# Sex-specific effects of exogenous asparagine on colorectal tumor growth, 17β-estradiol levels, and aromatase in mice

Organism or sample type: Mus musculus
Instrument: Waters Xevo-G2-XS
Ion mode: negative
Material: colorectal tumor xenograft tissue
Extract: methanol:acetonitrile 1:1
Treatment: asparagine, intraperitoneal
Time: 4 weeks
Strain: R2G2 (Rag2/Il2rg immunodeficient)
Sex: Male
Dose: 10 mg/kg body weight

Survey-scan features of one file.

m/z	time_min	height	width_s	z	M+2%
802.091	8.21	1.1e3	2	-	-
827.266	8.21	9.1e2	3	-	-
255.229	8.22	1.1e3	16	-	-
835.106	8.23	1.7e3	3	1	-
988.852	8.29	1.8e3	2	-	-
1050.792	8.29	1.4e3	1	-	-
986.305	8.29	1.4e3	2	-	-
217.002	8.29	9.3e2	7	-	-
986.498	8.30	1.1e3	2	-	-
625.184	8.32	1.6e3	3	-	-
1049.335	8.33	1.9e3	2	-	-
1051.320	8.33	1.1e3	3	1	-
989.317	8.34	1.9e3	3	1	-
234.912	8.40	1.1e3	7	-	-
1151.369	8.42	2.6e3	3	1	20
575.180	8.42	1.4e3	3	2	-
605.192	8.42	1.4e3	3	-	-
248.971	8.43	1.3e3	3	-	-
686.217	8.48	1.1e3	3	2	-
656.206	8.49	2.2e3	3	2	-
255.229	8.50	9.0e2	6	-	-
737.236	8.53	1.1e3	3	2	-
248.974	8.57	1.1e3	3	-	-
818.264	8.59	8.9e2	3	2	-
899.284	8.63	1.3e3	3	2	-
980.314	8.65	1.3e3	3	2	-
1061.338	8.67	1.2e3	2	2	-
248.971	8.68	1.4e3	2	-	-
248.968	8.71	1.2e3	3	-	-
255.232	8.81	8.9e2	4	-	-
248.974	8.92	1.2e3	3	-	-
248.971	8.96	1.2e3	3	-	-
255.232	8.96	9.0e2	4	-	-
292.886	8.98	1.2e3	4	-	-
248.968	8.99	1.3e3	3	-	-
154.060	8.99	1.1e3	71	-	-
248.971	9.06	1.2e3	3	-	-
272.881	9.13	1.1e3	19	-	-
248.974	9.14	1.2e3	4	-	-
248.971	9.16	1.3e3	2	-	-
255.229	9.17	9.4e2	6	-	-
234.912	9.20	9.5e2	6	-	-
141.015	9.21	1.2e3	43	-	-
272.881	9.27	1.1e3	4	-	-
195.903	9.30	9.8e2	26	-	-
255.229	9.30	9.2e2	10	-	-
272.884	9.33	9.8e2	2	-	-
248.971	9.35	1.4e3	8	-	-
201.024	9.37	1.4e3	100	-	-
233.921	9.37	9.3e2	25	-	-
234.915	9.40	1.0e3	3	-	-
156.943	9.40	8.8e2	33	-	-
234.918	9.45	1.3e3	8	-	-
233.921	9.45	9.7e2	3	-	-
272.881	9.46	1.4e3	9	-	-
155.945	9.49	1.3e3	30	-	-
272.884	9.50	1.3e3	3	-	-
233.924	9.51	1.1e3	3	-	-
255.229	9.52	8.9e2	7	-	-
116.927	9.54	9.3e2	41	-	-
194.904	9.55	6.6e3	44	-	-
195.905	9.56	1.3e3	21	-	-
272.881	9.57	1.6e3	11	-	-
885.546	9.62	1.4e3	6	1	-
788.541	9.63	1.4e3	8	1	-
166.982	9.63	1.3e3	45	1	-
596.525	9.65	2.0e3	8	-	-
890.639	9.65	1.9e3	3	-	-
233.921	9.65	1.8e3	12	-	-
863.560	9.65	1.3e3	8	1	-
283.263	9.65	9.8e2	5	-	-
888.627	9.65	9.2e2	3	-	-
281.247	9.65	9.1e2	5	-	-
173.955	9.66	2.8e3	37	-	-
889.591	9.66	9.2e2	4	-	-
597.526	9.66	9.4e2	7	-	-
891.643	9.67	1.2e3	6	-	-
174.953	9.67	2.3e3	37	-	-
255.232	9.67	9.7e2	3	-	-
792.571	9.68	1.3e3	10	-	-
283.260	9.68	1.1e3	3	1	-
892.645	9.68	9.2e2	9	1	-
598.536	9.69	1.2e3	8	1	-
890.631	9.69	2.0e3	7	-	-
818.585	9.69	1.5e3	10	-	-
750.544	9.70	1.1e3	7	-	-
700.526	9.71	1.8e3	11	1	-
804.576	9.71	9.2e2	7	1	-
742.533	9.71	1.7e3	9	1	-
156.943	9.73	1.4e3	25	-	-
310.900	9.73	1.3e3	24	-	-
726.540	9.73	9.0e2	14	1	-
292.889	9.74	5.9e3	21	-	-
274.880	9.74	2.4e3	29	-	-
728.550	9.74	9.0e2	4	-	-
155.945	9.75	1.9e3	26	-	-
283.263	9.75	1.4e3	25	-	-
196.992	9.75	4.1e3	23	1	-
744.551	9.75	1.6e3	13	1	-
233.924	9.76	1.5e3	2	-	-
370.866	9.76	1.3e3	25	-	-
778.557	9.76	1.0e3	13	-	-
256.959	9.76	1.3e3	15	-	-
804.572	9.76	9.0e2	7	1	-
871.685	9.77	9.8e2	9	-	-
706.631	9.78	2.0e3	10	1	-
294.885	9.79	1.1e3	11	-	-
692.617	9.79	8.8e2	9	-	-
293.888	9.79	1.4e3	20	-	-
682.626	9.79	1.0e3	2	-	-
871.700	9.79	9.2e2	8	-	-
214.911	9.80	2.0e3	21	-	-
728.555	9.80	1.2e3	11	-	-
870.697	9.80	9.1e2	9	-	-
872.684	9.80	8.8e2	11	-	-
683.595	9.80	9.2e2	6	-	-
646.612	9.81	1.8e3	6	1	-
620.594	9.81	1.1e3	9	-	-
396.866	9.81	1.1e3	4	-	-
178.982	9.81	9.9e2	21	-	-
174.952	9.81	1.6e3	9	-	-
680.616	9.82	1.2e3	12	-	-
700.522	9.82	1.0e3	5	-	-
695.633	9.82	9.0e2	12	-	-
873.698	9.82	1.2e3	5	1	-
709.649	9.84	2.0e3	12	-	-
233.921	9.84	1.1e3	2	-	-
694.630	9.84	1.9e3	7	-	-
622.611	9.84	1.0e3	12	-	-
234.918	9.85	1.4e3	5	-	-
255.229	9.85	1.4e3	13	1	-
682.634	9.85	1.1e3	8	-	-
646.606	9.86	1.5e3	2	-	-
648.627	9.86	4.1e3	11	1	-
710.661	9.86	2.1e3	14	-	-
684.600	9.86	1.0e3	10	-	-
119.015	9.86	9.5e2	16	-	-
810.683	9.86	9.2e2	15	-	-
875.693	9.86	8.9e2	7	-	-
708.647	9.87	3.5e3	11	-	-
685.608	9.87	1.1e3	14	-	-
281.244	9.88	1.0e3	3	-	-
646.616	9.89	1.2e3	3	-	-
859.685	9.89	9.9e2	20	1	62
694.631	9.89	1.7e3	8	-	-
233.921	9.89	9.8e2	4	-	-
711.622	9.90	3.3e3	14	1	-
650.641	9.90	2.4e3	14	1	-
265.147	9.90	1.2e3	17	-	-
696.647	9.91	1.2e3	7	-	-
474.840	9.91	9.3e2	19	1	-
396.863	9.92	1.6e3	23	1	-
714.642	9.92	1.3e3	12	-	-
696.642	9.94	1.2e3	4	1	-
725.489	9.94	1.1e3	8	-	-
713.636	9.97	2.7e3	13	-	-
255.232	10.00	1.5e3	3	-	-
265.143	10.01	1.2e3	3	-	-
725.485	10.01	1.2e3	6	-	-
265.147	10.05	1.2e3	3	-	-
272.881	10.05	1.1e3	10	-	-
725.494	10.06	1.2e3	2	2	-
696.647	10.09	8.8e2	8	-	-
279.232	10.11	9.5e2	5	-	-
233.151	10.11	8.7e2	11	-	-
135.969	10.11	1.1e3	14	-	-
336.896	10.12	2.8e3	32	1	-
215.073	10.12	1.2e3	17	-	-
279.229	10.12	9.0e2	3	-	-
148.111	10.14	9.0e2	26	-	-
281.244	10.14	1.6e3	3	-	-
281.247	10.15	1.4e3	34	1	-
283.260	10.15	1.0e3	3	-	-
156.010	10.16	1.2e3	18	-	-
726.495	10.16	2.6e3	4	-	-
536.502	10.16	1.4e3	26	-	-
709.606	10.17	8.8e2	8	-	-
274.877	10.17	1.1e3	2	-	-
620.594	10.19	9.6e2	16	-	-
646.611	10.19	1.6e3	14	-	-
274.880	10.19	1.1e3	9	-	-
700.526	10.19	1.0e3	3	-	-
875.684	10.19	1.0e3	13	1	-
648.626	10.20	3.7e3	17	1	-
255.232	10.20	1.4e3	5	-	-
728.555	10.20	8.8e2	37	-	-
650.642	10.21	2.5e3	18	-	-
311.170	10.21	2.1e3	3	-	-
694.629	10.21	1.0e3	14	-	-
258.919	10.22	2.6e3	19	-	-
859.692	10.22	9.0e2	24	-	-
119.015	10.23	2.8e3	3	-	-
711.976	10.23	1.5e3	16	-	-
698.466	10.23	1.0e3	15	-	-
726.496	10.23	3.6e3	63	2	-
724.481	10.23	2.6e3	16	-	-
611.139	10.23	1.1e3	8	1	-
622.609	10.23	1.0e3	17	-	-
744.550	10.23	9.0e2	8	-	-
712.481	10.24	3.1e3	7	-	-
701.496	10.24	1.4e3	4	-	-
699.976	10.24	1.1e3	16	-	-
255.229	10.25	1.4e3	4	-	-
283.263	10.25	9.3e2	6	-	-
713.991	10.26	2.1e3	69	1	-
711.475	10.26	1.9e3	16	-	-
699.475	10.26	1.8e3	13	-	-
700.482	10.26	1.4e3	5	-	-
727.503	10.27	1.3e3	9	-	-
873.677	10.28	1.2e3	34	-	-
651.645	10.28	1.1e3	18	-	-
701.489	10.28	1.9e3	38	1	-
281.244	10.28	1.3e3	5	-	-
611.146	10.29	1.1e3	3	-	-
712.628	10.29	9.6e2	11	-	-
714.496	10.30	1.6e3	16	-	-
727.502	10.30	1.2e3	9	-	-
810.678	10.31	1.5e3	32	-	-
826.670	10.31	1.1e3	22	1	-
701.990	10.32	1.2e3	45	-	-
611.139	10.34	9.4e2	19	-	-
812.690	10.34	8.9e2	21	1	-
265.143	10.34	3.8e3	3	-	-
283.260	10.36	9.1e2	8	-	-
742.536	10.37	9.8e2	20	-	-
811.682	10.37	9.7e2	15	-	-
255.232	10.38	1.3e3	5	-	-
700.523	10.38	1.0e3	8	-	-
875.682	10.38	9.1e2	11	-	-
744.551	10.39	8.7e2	36	-	-
536.507	10.43	1.1e3	3	-	-
711.621	10.44	9.1e2	30	-	-
265.143	10.44	4.3e3	3	-	-
124.006	10.47	2.6e3	58	-	-
727.497	10.48	9.5e2	4	-	-
700.480	10.50	1.0e3	6	-	-
711.474	10.51	1.3e3	12	-	-
700.523	10.55	9.3e2	2	-	-
255.229	10.55	1.7e3	14	-	-
265.147	10.57	4.6e3	14	-	-
714.496	10.57	1.4e3	40	-	-
727.503	10.58	1.2e3	31	-	-
312.172	10.59	9.0e2	3	-	-
281.247	10.62	1.8e3	18	-	-
255.232	10.62	1.8e3	3	-	-
742.535	10.64	9.2e2	9	1	-
99.924	10.69	1.8e3	47	-	-
281.244	10.71	1.8e3	5	-	-
255.232	10.73	1.7e3	4	-	-
265.147	10.75	5.3e3	9	-	-
312.167	10.78	9.8e2	3	-	-
810.677	10.80	1.4e3	19	-	-
700.481	10.80	9.0e2	3	-	-
353.198	10.81	2.1e3	45	-	-
255.232	10.81	2.1e3	4	-	-
873.676	10.84	1.4e3	6	-	-
265.143	10.84	5.0e3	3	1	-
283.260	10.84	1.3e3	5	-	-
826.673	10.84	1.0e3	27	-	-
700.520	10.84	9.2e2	3	-	-
856.683	10.88	1.3e3	66	-	-
283.263	10.90	1.5e3	9	-	-
700.478	10.91	8.8e2	3	-	-
255.229	10.94	2.0e3	1	-	-
279.232	10.98	1.2e3	10	-	-
712.481	11.01	2.3e3	21	-	-
279.229	11.01	1.1e3	3	-	-
700.483	11.01	9.4e2	7	-	-
856.689	11.02	1.1e3	2	-	-
255.229	11.03	2.0e3	4	1	-
873.677	11.03	1.2e3	20	1	-
700.480	11.09	1.0e3	2	-	-
255.232	11.13	2.0e3	3	-	-
279.232	11.13	1.3e3	9	-	-
283.263	11.14	1.5e3	3	-	-
714.492	11.14	1.1e3	4	-	-
726.998	11.18	1.6e3	23	1	-
826.670	11.23	9.9e2	13	-	-
283.263	11.24	1.5e3	6	1	-
255.229	11.26	2.2e3	9	-	-
231.943	11.26	9.3e2	4	-	-
712.481	11.27	2.2e3	15	-	-
714.497	11.27	1.2e3	13	2	-
255.232	11.29	2.3e3	5	-	-
283.260	11.29	1.5e3	7	-	-
397.220	11.31	1.3e3	4	-	-
283.263	11.31	1.5e3	4	-	-
699.473	11.32	1.0e3	14	-	-
255.229	11.33	2.2e3	5	-	-
713.990	11.34	1.4e3	9	-	-
872.679	11.37	1.0e3	22	-	-
283.260	11.40	1.6e3	6	-	-
826.674	11.40	1.3e3	8	-	-
873.680	11.41	9.8e2	8	1	-
255.229	11.42	2.2e3	2	-	-
889.669	11.44	1.0e3	16	-	-
255.232	11.45	2.3e3	3	1	-
700.525	11.45	9.5e2	7	-	-
231.940	11.47	1.2e3	25	-	-
231.943	11.48	1.1e3	4	-	-
265.147	11.49	5.8e3	51	1	-
255.229	11.51	3.1e3	6	-	-
283.263	11.51	2.1e3	10	-	-
699.481	11.51	9.7e2	4	-	-
701.492	11.53	1.4e3	21	-	-
168.987	11.53	8.8e2	41	-	-
826.670	11.56	1.1e3	20	1	-
281.244	11.60	3.0e3	4	-	-
701.485	11.62	1.1e3	4	2	-
283.263	11.63	1.9e3	7	-	-
255.229	11.65	2.8e3	7	-	-
441.250	11.66	9.2e2	79	-	-
699.469	11.66	9.7e2	3	-	-
283.260	11.71	2.1e3	3	-	-
279.229	11.73	1.3e3	1	-	-
231.940	11.76	1.3e3	11	-	-
699.976	11.77	9.4e2	77	-	-
255.229	11.80	3.9e3	6	1	-
233.151	11.83	9.5e2	15	-	-
742.535	11.85	9.6e2	36	-	-
233.154	11.88	8.9e2	3	-	-
699.475	11.89	9.0e2	8	-	-
266.148	11.90	1.1e3	21	-	-
241.214	11.91	1.0e3	10	-	-
255.232	11.92	8.5e3	5	1	-
233.154	11.95	1.0e3	3	-	-
